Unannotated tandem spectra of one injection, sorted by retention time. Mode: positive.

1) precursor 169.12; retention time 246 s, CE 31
107.19:23 109.15:31 123.16:58 125.21:22 136.97:238 141.14:164 150.09:999 151.08:982 152.10:30

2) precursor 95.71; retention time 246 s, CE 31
63.17:65 65.12:58 67.04:999 68.25:99

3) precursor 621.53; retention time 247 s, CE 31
221.08:219 229.64:170 243.09:123 251.63:267 273.62:239 295.51:184 568.86:253 590.93:324 603.73:149 604.48:999

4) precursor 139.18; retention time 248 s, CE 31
69.08:999 81.07:21 83.03:110 93.14:30 95.09:66 97.07:48 107.14:36 121.10:366 139.08:47

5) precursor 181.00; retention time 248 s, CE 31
132.35:36 133.18:607 134.12:999 135.13:191 149.01:286 160.92:23 161.98:46 163.08:115

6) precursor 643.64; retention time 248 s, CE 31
221.04:264 229.64:220 251.66:312 273.59:259 295.46:211 581.84:196 590.74:236 612.74:264 626.12:999 626.78:387

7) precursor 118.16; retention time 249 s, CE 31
72.09:999

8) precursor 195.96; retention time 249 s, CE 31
134.16:622 135.11:293 136.11:45 154.10:22 163.32:151 163.99:999 177.07:81 178.07:59

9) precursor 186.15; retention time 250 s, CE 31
110.07:771 139.10:167 141.04:92 149.15:94 151.11:89 153.17:98 157.11:152 167.06:999 168.21:351 169.06:420

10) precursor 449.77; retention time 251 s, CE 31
404.41:107 406.39:20 432.44:34 438.24:999 439.14:39

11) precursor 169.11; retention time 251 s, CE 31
107.22:28 109.21:26 123.13:79 137.00:272 141.13:167 150.11:999 151.08:972 152.08:27

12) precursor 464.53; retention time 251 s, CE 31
452.97:999

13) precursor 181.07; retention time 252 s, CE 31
132.32:52 133.16:600 134.11:999 135.18:236 148.98:386 160.89:25 162.07:54 163.12:87

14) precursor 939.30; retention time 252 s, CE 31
824.43:560 871.69:988 890.10:735 893.91:758 895.23:995 909.49:614 917.38:686 920.81:576 923.19:999 924.14:989

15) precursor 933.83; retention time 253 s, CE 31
636.91:363 707.19:294 719.27:335 738.36:300 739.03:480 832.40:338 833.44:390 859.00:836 864.48:968 865.13:999

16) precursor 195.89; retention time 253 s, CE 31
134.17:100 135.13:69 151.01:39 154.11:43 163.24:134 163.96:999 166.99:40 177.06:107 178.06:94 179.11:34

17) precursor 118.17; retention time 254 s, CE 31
72.10:999

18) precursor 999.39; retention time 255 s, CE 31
876.04:110 911.89:49 917.73:227 923.80:53 932.44:653 934.44:136 949.46:260 954.81:121 955.42:999 956.44:47

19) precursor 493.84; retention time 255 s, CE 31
229.62:26 273.63:30 305.84:31 320.46:29 335.10:25 476.28:22 482.32:999

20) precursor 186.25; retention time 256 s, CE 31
86.20:140 110.09:697 123.17:185 140.11:130 149.14:122 151.13:133 157.07:146 167.11:776 168.32:600 169.05:999

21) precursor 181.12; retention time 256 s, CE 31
132.11:29 133.14:633 134.15:999 135.12:240 148.97:410 160.96:25 162.06:47 163.11:79

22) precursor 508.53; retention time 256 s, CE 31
229.64:29 251.51:30 273.53:24 291.21:25 295.50:23 305.84:31 320.54:45 335.21:35 349.69:30 497.00:999

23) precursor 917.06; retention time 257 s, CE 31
745.47:46 775.33:71 831.58:48 856.56:89 876.70:94 880.61:139 881.25:448 883.98:390 887.53:999 903.14:42

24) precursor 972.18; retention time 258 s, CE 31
891.30:190 916.86:293 927.13:999 928.06:502 934.07:250 952.66:204 956.05:527 957.32:234 959.71:440 962.03:253

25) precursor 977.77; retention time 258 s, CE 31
887.82:345 894.70:443 926.21:575 931.90:999 932.82:661 945.45:311 957.94:350 959.57:326 962.10:312 964.51:343

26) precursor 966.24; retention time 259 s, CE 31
501.19:63 557.78:83 806.33:54 826.40:74 874.11:41 882.94:445 884.83:142 916.51:242 922.47:999 934.54:84

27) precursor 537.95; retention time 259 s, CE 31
251.48:48 273.53:58 291.20:53 295.70:46 305.84:62 320.51:52 335.20:48 349.78:45 517.37:45 526.38:999

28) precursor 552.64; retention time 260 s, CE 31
229.50:53 251.51:68 273.61:65 295.57:57 305.96:74 320.49:55 335.17:69 364.56:59 532.01:55 541.03:999

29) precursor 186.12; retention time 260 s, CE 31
110.05:697 123.12:221 139.20:130 153.08:146 154.01:130 157.10:131 167.07:793 168.19:608 169.00:999 170.10:128

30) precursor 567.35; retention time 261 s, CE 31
221.06:66 251.59:82 273.60:71 291.14:70 295.67:71 320.47:89 335.27:84 349.73:67 364.58:71 555.73:999

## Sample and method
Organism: Rattus norvegicus
MS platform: Thermo Q Exactive Orbitrap
Material: brain tissue
Method: positive mode, reversed phase C18-PFP
This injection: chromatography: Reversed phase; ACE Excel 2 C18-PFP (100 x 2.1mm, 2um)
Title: Cocaine administration and withdrawal
